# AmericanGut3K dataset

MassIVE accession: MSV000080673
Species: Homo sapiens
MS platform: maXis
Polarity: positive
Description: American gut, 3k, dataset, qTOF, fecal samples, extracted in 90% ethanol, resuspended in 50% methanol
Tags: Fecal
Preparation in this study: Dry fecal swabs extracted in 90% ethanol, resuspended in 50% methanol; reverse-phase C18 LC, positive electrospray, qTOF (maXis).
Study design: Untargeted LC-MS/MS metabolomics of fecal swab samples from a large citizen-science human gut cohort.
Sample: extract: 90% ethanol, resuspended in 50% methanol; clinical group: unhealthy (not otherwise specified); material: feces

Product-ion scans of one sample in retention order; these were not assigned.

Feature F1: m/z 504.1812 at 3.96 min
mz:124.111 ab:40
mz:236.128 ab:20
mz:293.089 ab:9
mz:375.168 ab:100
mz:376.170 ab:16
mz:377.165 ab:30
mz:439.167 ab:40
mz:440.171 ab:9
mz:441.164 ab:14
mz:487.183 ab:18

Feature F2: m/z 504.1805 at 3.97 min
mz:124.112 ab:33
mz:236.129 ab:18
mz:293.088 ab:10
mz:375.168 ab:100
mz:376.172 ab:19
mz:377.168 ab:32
mz:439.167 ab:44
mz:440.171 ab:12
mz:441.165 ab:17
mz:487.184 ab:19

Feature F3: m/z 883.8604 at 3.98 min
mz:87.043 ab:20
mz:89.058 ab:68
mz:133.085 ab:100
mz:177.110 ab:64
mz:221.137 ab:17
mz:415.252 ab:26
mz:439.162 ab:23
mz:459.279 ab:31
mz:503.305 ab:22
mz:569.323 ab:23

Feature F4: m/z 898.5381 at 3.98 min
mz:89.059 ab:67
mz:133.086 ab:100
mz:177.109 ab:49
mz:221.136 ab:20
mz:327.200 ab:19
mz:371.224 ab:34
mz:393.201 ab:16
mz:415.253 ab:25
mz:503.307 ab:19
mz:525.285 ab:19

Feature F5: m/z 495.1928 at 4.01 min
mz:143.082 ab:7
mz:180.137 ab:100
mz:181.143 ab:16
mz:193.134 ab:19
mz:195.115 ab:10
mz:431.195 ab:73
mz:432.193 ab:16
mz:433.191 ab:23
mz:434.194 ab:9
mz:495.191 ab:11

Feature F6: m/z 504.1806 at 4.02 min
mz:124.111 ab:45
mz:236.128 ab:15
mz:375.167 ab:100
mz:376.171 ab:21
mz:377.165 ab:32
mz:378.170 ab:6
mz:439.166 ab:41
mz:440.170 ab:8
mz:441.165 ab:16
mz:487.185 ab:10

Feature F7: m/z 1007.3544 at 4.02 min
mz:124.111 ab:20
mz:252.063 ab:4
mz:375.169 ab:65
mz:376.172 ab:15
mz:377.166 ab:20
mz:378.168 ab:5
mz:439.166 ab:100
mz:440.167 ab:20
mz:441.164 ab:36
mz:442.165 ab:6

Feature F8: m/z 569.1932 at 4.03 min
mz:80.053 ab:26
mz:89.058 ab:100
mz:133.083 ab:53
mz:143.082 ab:66
mz:148.075 ab:16
mz:177.113 ab:86
mz:221.142 ab:32
mz:399.661 ab:16
mz:423.176 ab:19
mz:569.188 ab:20

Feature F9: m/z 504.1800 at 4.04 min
mz:124.111 ab:44
mz:236.128 ab:15
mz:375.168 ab:100
mz:376.172 ab:24
mz:377.164 ab:35
mz:378.169 ab:5
mz:439.167 ab:44
mz:440.171 ab:9
mz:441.165 ab:14
mz:487.186 ab:12

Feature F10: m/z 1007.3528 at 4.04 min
mz:124.111 ab:17
mz:209.166 ab:4
mz:252.065 ab:6
mz:375.167 ab:76
mz:376.172 ab:12
mz:377.166 ab:23
mz:439.166 ab:100
mz:440.171 ab:21
mz:441.163 ab:38
mz:442.168 ab:6

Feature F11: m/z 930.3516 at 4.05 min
mz:124.112 ab:8
mz:209.163 ab:13
mz:375.168 ab:100
mz:376.174 ab:21
mz:377.165 ab:26
mz:378.171 ab:9
mz:439.168 ab:68
mz:440.169 ab:11
mz:441.163 ab:22
mz:930.353 ab:45

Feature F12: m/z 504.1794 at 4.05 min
mz:124.111 ab:39
mz:143.082 ab:13
mz:236.127 ab:18
mz:375.168 ab:100
mz:376.170 ab:16
mz:377.165 ab:24
mz:439.165 ab:43
mz:440.169 ab:8
mz:441.159 ab:14
mz:487.182 ab:9

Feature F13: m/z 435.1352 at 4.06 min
mz:89.058 ab:4
mz:132.870 ab:6
mz:143.081 ab:12
mz:148.074 ab:100
mz:149.078 ab:12
mz:205.077 ab:5
mz:207.091 ab:21
mz:371.138 ab:34
mz:372.137 ab:14
mz:373.136 ab:6

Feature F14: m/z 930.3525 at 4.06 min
mz:124.112 ab:9
mz:209.164 ab:14
mz:375.168 ab:100
mz:376.170 ab:17
mz:377.166 ab:32
mz:439.167 ab:82
mz:440.168 ab:15
mz:441.167 ab:30
mz:866.363 ab:9
mz:930.347 ab:63

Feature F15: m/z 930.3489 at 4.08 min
mz:124.112 ab:8
mz:209.165 ab:11
mz:375.168 ab:100
mz:376.173 ab:21
mz:377.167 ab:21
mz:439.167 ab:75
mz:440.169 ab:10
mz:441.164 ab:27
mz:870.312 ab:13
mz:930.349 ab:59

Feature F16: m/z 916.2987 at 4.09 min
mz:112.110 ab:37
mz:363.168 ab:100
mz:365.163 ab:40
mz:579.223 ab:58
mz:693.264 ab:97
mz:694.266 ab:52
mz:695.265 ab:42
mz:852.299 ab:81
mz:853.302 ab:44
mz:854.306 ab:43

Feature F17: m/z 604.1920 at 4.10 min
mz:89.059 ab:15
mz:124.111 ab:100
mz:125.114 ab:13
mz:133.086 ab:6
mz:180.103 ab:9
mz:303.171 ab:10
mz:421.151 ab:9
mz:422.162 ab:11
mz:423.149 ab:6
mz:604.190 ab:50

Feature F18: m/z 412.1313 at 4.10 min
mz:140.016 ab:7
mz:215.082 ab:7
mz:230.105 ab:7
mz:231.114 ab:15
mz:261.066 ab:9
mz:262.072 ab:10
mz:370.122 ab:68
mz:371.125 ab:11
mz:394.127 ab:11
mz:412.131 ab:100

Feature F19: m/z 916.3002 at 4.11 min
mz:112.111 ab:65
mz:328.166 ab:26
mz:363.168 ab:100
mz:365.165 ab:28
mz:579.223 ab:62
mz:693.268 ab:42
mz:694.266 ab:26
mz:695.265 ab:26
mz:852.296 ab:63
mz:854.303 ab:29

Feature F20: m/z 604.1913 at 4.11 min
mz:89.060 ab:3
mz:124.111 ab:100
mz:125.114 ab:11
mz:143.082 ab:3
mz:180.101 ab:3
mz:303.172 ab:4
mz:421.155 ab:9
mz:422.164 ab:12
mz:423.154 ab:4
mz:604.192 ab:42

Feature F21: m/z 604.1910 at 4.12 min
mz:89.057 ab:4
mz:123.101 ab:3
mz:124.111 ab:100
mz:125.113 ab:8
mz:303.174 ab:3
mz:421.154 ab:13
mz:422.162 ab:18
mz:423.155 ab:7
mz:424.161 ab:9
mz:604.192 ab:70

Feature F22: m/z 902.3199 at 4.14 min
mz:124.112 ab:19
mz:375.169 ab:100
mz:376.174 ab:21
mz:377.166 ab:20
mz:378.169 ab:7
mz:439.166 ab:56
mz:440.167 ab:12
mz:441.162 ab:22
mz:838.323 ab:10
mz:902.320 ab:9

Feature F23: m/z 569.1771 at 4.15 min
mz:136.110 ab:6
mz:143.081 ab:100
mz:144.084 ab:8
mz:160.042 ab:50
mz:271.075 ab:10
mz:304.111 ab:8
mz:328.094 ab:8
mz:423.175 ab:14
mz:437.161 ab:5
mz:547.180 ab:5

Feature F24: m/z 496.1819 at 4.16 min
mz:124.110 ab:32
mz:143.081 ab:12
mz:160.044 ab:13
mz:236.130 ab:22
mz:375.165 ab:21
mz:377.163 ab:11
mz:423.174 ab:100
mz:424.171 ab:12
mz:425.171 ab:30
mz:439.165 ab:12

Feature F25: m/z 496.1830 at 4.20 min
mz:124.111 ab:85
mz:236.128 ab:34
mz:375.168 ab:92
mz:376.173 ab:16
mz:377.165 ab:38
mz:423.170 ab:100
mz:424.173 ab:21
mz:425.170 ab:45
mz:439.168 ab:31
mz:487.188 ab:18

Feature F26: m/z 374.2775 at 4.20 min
mz:147.120 ab:7
mz:159.115 ab:7
mz:227.179 ab:6
mz:241.196 ab:6
mz:337.254 ab:6
mz:355.263 ab:100
mz:356.267 ab:14
mz:357.263 ab:7
mz:372.274 ab:6
mz:374.274 ab:7

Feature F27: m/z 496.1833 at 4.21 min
mz:124.112 ab:58
mz:236.127 ab:21
mz:375.168 ab:72
mz:376.172 ab:16
mz:377.166 ab:22
mz:423.171 ab:100
mz:424.174 ab:21
mz:425.170 ab:34
mz:439.165 ab:28
mz:487.185 ab:17

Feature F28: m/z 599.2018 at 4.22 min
mz:133.085 ab:60
mz:166.090 ab:23
mz:177.117 ab:27
mz:192.080 ab:100
mz:207.093 ab:38
mz:261.099 ab:37
mz:383.128 ab:65
mz:439.163 ab:23
mz:553.186 ab:44
mz:599.207 ab:82

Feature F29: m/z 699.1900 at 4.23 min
mz:140.015 ab:55
mz:182.026 ab:32
mz:256.046 ab:32
mz:256.120 ab:26
mz:302.094 ab:34
mz:315.118 ab:26
mz:514.108 ab:100
mz:515.117 ab:29
mz:557.119 ab:52
mz:699.188 ab:72

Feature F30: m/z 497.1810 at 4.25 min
mz:124.111 ab:90
mz:236.127 ab:26
mz:375.168 ab:100
mz:376.170 ab:19
mz:377.165 ab:39
mz:423.172 ab:65
mz:424.172 ab:14
mz:425.168 ab:23
mz:439.166 ab:47
mz:441.163 ab:14
